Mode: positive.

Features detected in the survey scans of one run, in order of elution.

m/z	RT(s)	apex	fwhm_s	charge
482.435	894	2.4e1	6	-
512.480	894	2.1e1	6	-
468.263	894	1.5e1	3	-
182.966	894	5.0e1	3	-
505.232	894	3.5e1	6	-
633.374	894	3.5e1	4	-
615.372	894	2.5e1	5	-
582.202	894	2.4e1	5	-
256.910	894	2.0e1	4	-
145.960	895	4.4e1	12	-
241.880	895	3.3e1	10	-
508.458	895	2.7e1	5	-
554.532	895	1.9e1	4	-
244.880	895	1.5e1	6	-
691.405	895	1.5e1	4	-
539.167	896	4.5e1	7	-
550.496	896	2.8e1	5	-
506.443	896	2.8e1	11	-
447.231	896	2.8e1	8	-
113.971	896	2.6e1	5	-
660.583	896	1.7e1	7	-
117.969	896	1.4e1	5	-
144.986	896	2.7e1	5	-
578.530	896	2.7e1	3	-
125.975	896	1.6e1	6	-
486.256	896	1.5e1	3	-
178.996	896	1.3e1	2	-
142.993	897	3.1e1	7	-
610.580	897	2.2e1	4	-
632.569	897	2.2e1	6	-
156.991	897	1.7e1	7	-
688.611	897	1.4e1	5	-
594.560	897	2.9e1	7	-
650.611	897	2.4e1	4	-
304.967	897	2.2e1	7	-
138.982	897	2.1e1	5	-
537.492	897	1.5e1	7	-
284.905	898	3.3e1	5	-
529.218	898	2.7e1	11	-
553.512	898	1.7e1	6	-
113.523	898	1.3e1	4	-
115.968	899	4.3e1	8	-
355.322	899	3.4e1	3	-
395.345	899	2.3e1	5	-
498.479	899	2.2e1	5	-
641.070	899	1.5e1	4	-
642.541	899	1.4e1	6	-
112.523	899	6.9e1	3	-
508.452	899	3.9e1	4	-
223.987	899	3.7e1	6	-
377.310	899	3.6e1	5	-
562.496	899	3.3e1	11	-
538.501	899	3.1e1	4	-
526.502	899	2.8e1	7	-
676.635	899	1.7e1	3	-
239.227	899	1.4e1	5	-
490.411	899	1.4e1	4	-
543.168	900	5.1e1	8	-
335.149	900	3.9e1	4	-
548.487	900	3.6e1	8	-
592.540	900	3.1e1	11	-
505.221	900	2.8e1	6	-
634.592	900	2.5e1	4	-
649.576	900	2.4e1	4	-
270.069	900	2.4e1	4	-
114.018	900	2.2e1	4	-
607.537	900	2.2e1	2	-
547.464	900	1.7e1	6	-
314.267	900	6.0e1	11	-
379.268	900	5.7e1	4	-
263.230	900	5.3e1	3	-
580.178	900	3.0e1	10	-
341.144	900	1.7e1	4	-
534.466	901	4.4e1	7	-
620.569	901	3.1e1	18	-
340.156	901	2.8e1	3	-
146.981	901	2.3e1	3	-
648.591	901	2.1e1	4	-
535.447	901	1.7e1	4	-
286.896	901	1.5e1	6	-
186.978	901	5.7e1	8	-
829.445	901	2.9e1	5	-
532.463	901	2.6e1	4	-
525.486	901	1.8e1	4	-
593.545	901	1.7e1	4	-
566.529	902	3.3e1	10	-
660.593	902	2.1e1	5	-
674.622	902	2.1e1	5	-
156.992	902	2.1e1	5	-
537.480	902	1.9e1	5	-
589.503	902	1.3e1	4	-
100.015	902	5.0e1	10	-
975.481	902	4.4e1	3	1
522.470	902	3.7e1	16	-
284.904	902	3.6e1	3	-
338.327	902	2.8e1	3	-
559.336	902	2.5e1	4	-
623.592	902	2.3e1	3	-
165.993	903	4.2e1	8	-
144.984	903	3.7e1	6	-
538.495	903	3.6e1	6	-
505.230	903	2.3e1	4	-
686.604	903	1.7e1	5	-
620.560	903	3.3e1	6	-
158.961	903	1.4e1	3	-
142.991	904	4.6e1	8	-
101.512	904	4.3e1	42	-
618.558	904	2.6e1	8	-
468.436	904	1.7e1	5	-
530.451	904	1.7e1	6	-
154.975	904	1.6e1	5	-
495.443	904	1.4e1	7	-
101.075	904	4.7e1	7	-
485.261	904	4.3e1	8	-
713.420	904	3.6e1	4	-
574.486	904	2.6e1	11	-
544.465	904	1.6e1	5	-
700.616	904	1.4e1	5	-
124.967	904	1.2e1	5	-
282.272	905	4.2e1	4	-
138.984	905	3.6e1	7	-
730.454	905	3.2e1	4	-
506.431	905	2.8e1	3	-
628.547	905	2.2e1	5	-
669.393	905	1.9e1	7	-
490.403	905	1.3e1	5	-
536.483	905	3.7e1	12	-
539.167	905	3.1e1	5	-
767.379	905	2.6e1	5	-
256.903	905	2.3e1	7	-
718.644	905	1.4e1	5	-
113.970	906	3.8e1	24	-
101.015	906	3.8e1	26	-
548.484	906	3.6e1	3	-
632.564	906	3.0e1	3	-
646.576	906	2.6e1	14	-
658.575	906	2.3e1	6	-
603.509	906	1.7e1	6	-
692.649	906	1.5e1	8	-
663.597	906	1.3e1	3	-
554.392	906	4.2e1	8	-
615.396	906	4.2e1	6	-
524.476	906	4.1e1	8	-
515.326	906	4.0e1	6	-
975.485	906	3.9e1	8	-
560.478	906	3.3e1	3	-
733.402	906	3.1e1	5	-
241.880	906	2.7e1	6	-
114.020	906	2.7e1	32	-
453.753	906	2.7e1	6	-
158.968	906	2.4e1	6	-
510.473	907	4.3e1	3	-
559.348	907	3.8e1	3	-
496.455	907	3.7e1	7	-
534.463	907	3.6e1	5	-
498.462	907	2.6e1	6	-
556.550	907	1.9e1	4	-
778.482	907	1.5e1	3	-
619.554	907	1.3e1	5	-
223.982	907	4.6e1	5	-
580.541	907	3.8e1	3	-
520.457	907	3.7e1	13	-
239.232	907	2.2e1	7	-
480.431	907	2.1e1	9	-
569.541	907	1.7e1	9	-
555.527	907	1.6e1	4	-
704.635	907	1.3e1	7	-
578.520	908	3.7e1	5	-
543.168	908	3.4e1	5	-
595.560	908	1.9e1	7	-
478.407	908	1.5e1	5	-
186.981	908	5.9e1	4	-
508.451	908	3.7e1	8	-
529.222	908	2.9e1	6	-
582.548	908	2.7e1	5	-
140.961	908	2.0e1	6	-
674.621	908	1.7e1	5	-
535.471	908	1.6e1	5	-
495.434	908	1.4e1	4	-
142.993	909	4.6e1	18	-
512.481	909	3.7e1	10	-
604.545	909	3.4e1	3	-
506.445	909	2.5e1	3	-
690.628	909	2.5e1	4	-
337.252	909	2.1e1	6	-
124.970	909	1.8e1	3	-
645.411	909	1.5e1	3	-
224.984	909	1.4e1	6	-
100.017	909	6.7e1	41	-
578.530	909	4.4e1	5	-
468.425	909	2.2e1	7	-
688.618	909	2.0e1	7	-
447.232	909	1.6e1	5	-
778.501	909	1.4e1	4	-
576.517	910	3.6e1	7	-
540.513	910	3.1e1	5	-
100.963	910	2.7e1	21	-
644.583	910	2.1e1	8	-
167.989	910	2.0e1	4	-
554.526	910	3.2e1	4	-
648.607	910	2.8e1	5	1
644.574	910	1.9e1	4	-
635.580	910	1.8e1	5	-
115.970	911	5.9e1	26	-
596.562	911	3.4e1	4	-
662.625	911	2.6e1	5	-
539.506	911	2.1e1	5	-
284.903	911	4.6e1	11	-
494.418	911	2.9e1	4	-
622.590	912	3.9e1	7	-
551.487	912	2.4e1	2	-
642.548	912	2.0e1	6	-
484.459	912	1.8e1	5	-
636.376	912	1.6e1	3	-
534.472	912	4.4e1	5	-
871.430	912	3.9e1	6	-
604.548	912	3.5e1	5	-
494.780	912	2.3e1	15	-
614.513	912	2.2e1	4	-
525.501	912	1.9e1	3	-
497.453	912	1.6e1	5	-
652.633	912	1.3e1	5	-
243.880	913	7.3e1	15	-
591.215	913	5.3e1	5	1
550.496	913	5.2e1	3	-
592.546	913	4.5e1	9	-
824.496	913	2.9e1	8	1
495.443	913	2.1e1	7	-
519.436	913	1.4e1	6	-
101.969	913	1.3e1	10	-
110.023	913	6.0e1	46	-
138.982	913	3.6e1	11	-
661.605	913	1.7e1	7	-
223.985	914	5.1e1	26	-
594.550	914	3.9e1	8	-
646.410	914	2.8e1	7	-
482.442	914	2.5e1	4	-
589.511	914	2.2e1	5	-
534.458	914	3.9e1	6	-
541.173	914	3.3e1	5	-
492.428	914	2.2e1	13	-
137.967	914	1.8e1	10	-
702.648	914	1.6e1	4	-
830.440	915	4.7e1	5	-
606.547	915	4.6e1	15	-
536.489	915	4.1e1	4	-
549.484	915	2.9e1	7	-
535.447	915	2.1e1	4	-
513.491	915	2.0e1	5	-
544.438	915	1.4e1	3	-
144.986	915	5.3e1	8	-
554.535	915	3.4e1	4	-
574.491	915	3.0e1	7	-
714.621	915	1.8e1	5	-
661.593	915	1.3e1	5	-
186.978	916	6.5e1	10	-
589.213	916	4.8e1	6	-
592.536	916	4.5e1	4	-
245.874	916	3.2e1	2	-
647.403	916	3.1e1	6	-
652.619	916	2.5e1	4	-
145.958	916	5.8e1	29	-
472.301	916	2.8e1	4	-
529.219	916	2.6e1	4	-
567.532	916	2.3e1	3	-
669.398	916	2.3e1	5	-
495.434	916	2.1e1	4	-
533.452	916	1.5e1	4	-
620.562	917	4.9e1	4	1
540.514	917	3.8e1	6	-
642.555	917	2.5e1	10	-
154.980	917	1.7e1	5	-
124.968	917	1.3e1	7	-
636.598	917	3.9e1	4	-
103.965	917	1.6e1	4	-
566.527	918	5.2e1	10	-
522.475	918	4.6e1	3	-
496.451	918	3.7e1	7	-
526.500	918	3.4e1	4	-
114.017	918	2.8e1	5	-
457.224	918	1.8e1	4	-
521.465	918	1.5e1	5	-
530.450	918	1.5e1	5	-
590.518	918	4.5e1	3	-
644.556	918	3.2e1	9	-
715.137	918	2.2e1	9	-
710.615	918	1.7e1	4	-
450.367	918	1.7e1	5	-
514.500	918	1.5e1	4	-
617.545	918	1.5e1	5	-
648.589	919	3.5e1	5	-
532.446	919	3.1e1	12	1
357.281	919	2.6e1	4	-
600.505	919	2.5e1	5	-
548.481	919	6.2e1	13	-
313.259	919	4.5e1	4	-
664.631	919	2.8e1	4	-
577.511	919	2.5e1	6	-
643.542	919	1.4e1	3	-
716.654	919	1.2e1	3	-
427.282	920	6.3e1	4	-
604.532	920	3.7e1	3	-
146.985	920	2.7e1	6	-
509.463	920	2.3e1	8	-
607.556	920	2.3e1	4	-
639.611	920	1.6e1	6	-
632.567	920	4.3e1	4	-
156.991	920	2.2e1	10	-
270.275	920	2.1e1	4	-
101.971	920	1.5e1	6	-
550.496	921	5.8e1	6	-
508.462	921	3.9e1	6	-
650.621	921	3.3e1	3	-
539.498	921	3.1e1	10	-
549.490	921	2.8e1	4	-
621.574	921	2.6e1	4	-
508.239	921	1.9e1	6	-
136.022	921	1.4e1	5	-
524.494	921	5.3e1	3	-
660.599	921	3.0e1	6	-
137.968	921	1.7e1	7	-
186.974	922	6.7e1	6	-
588.518	922	4.6e1	15	-
534.464	922	4.3e1	6	-
636.582	922	4.2e1	3	-
546.472	922	3.3e1	7	-
482.450	922	2.4e1	4	-
470.443	922	1.6e1	3	-
675.603	922	1.6e1	5	-
548.488	922	6.0e1	3	-
165.992	922	4.9e1	21	-
591.517	922	3.1e1	7	-
637.594	922	2.3e1	3	-
561.478	922	1.9e1	7	-
649.606	922	1.8e1	3	-
478.405	922	1.3e1	3	-
535.469	923	3.0e1	8	-
558.474	923	2.3e1	3	-
501.349	923	2.0e1	4	-
573.481	923	1.5e1	4	-
620.571	923	4.3e1	5	-
526.493	923	4.3e1	8	-
662.612	923	3.5e1	9	-
245.878	923	2.8e1	8	-
532.458	923	2.7e1	4	-
527.508	923	2.6e1	7	-
610.573	924	4.0e1	12	-
609.578	924	2.7e1	4	-
525.473	924	2.6e1	8	-
117.963	924	2.1e1	6	-
115.972	924	4.2e1	3	-
457.322	924	2.8e1	4	-
690.633	924	2.4e1	6	-
494.781	924	2.3e1	6	-
600.372	924	1.9e1	6	-
243.876	925	6.2e1	5	-
578.519	925	4.9e1	5	-
512.481	925	3.9e1	7	-
672.585	925	3.2e1	8	-
245.872	925	3.2e1	5	-
678.630	925	2.9e1	3	1
102.511	925	1.4e1	12	-
243.882	925	6.7e1	5	-
568.537	925	4.5e1	5	-
733.389	925	3.6e1	10	1
638.594	925	3.3e1	4	-
674.617	925	2.9e1	7	-
146.986	925	2.6e1	4	-
313.894	925	2.3e1	2	-
580.535	926	6.2e1	7	-
578.533	926	6.1e1	7	-
140.964	926	2.7e1	5	-
549.495	926	2.5e1	6	-
117.964	926	2.4e1	10	-
658.578	926	1.9e1	3	-
186.978	926	6.0e1	13	-
496.451	926	3.1e1	3	-
453.764	926	2.8e1	4	-
100.965	926	2.0e1	4	-
229.134	926	1.7e1	6	-
273.166	926	1.7e1	4	-
564.513	927	6.4e1	11	-
536.489	927	5.7e1	6	-
568.545	927	4.5e1	3	-
575.492	927	2.6e1	7	-
556.533	927	2.3e1	5	-
521.462	927	2.0e1	8	-
256.909	927	1.5e1	5	-
185.988	927	1.2e1	5	-
383.261	927	5.7e1	9	-
540.512	927	4.7e1	10	1
534.473	927	4.6e1	5	-
622.592	927	4.5e1	5	1
572.484	927	2.9e1	22	-
592.544	928	5.4e1	13	-
591.517	928	2.9e1	2	-
551.492	928	2.6e1	4	-
635.567	928	2.6e1	4	-
337.262	928	2.4e1	14	-
453.756	928	2.0e1	5	-
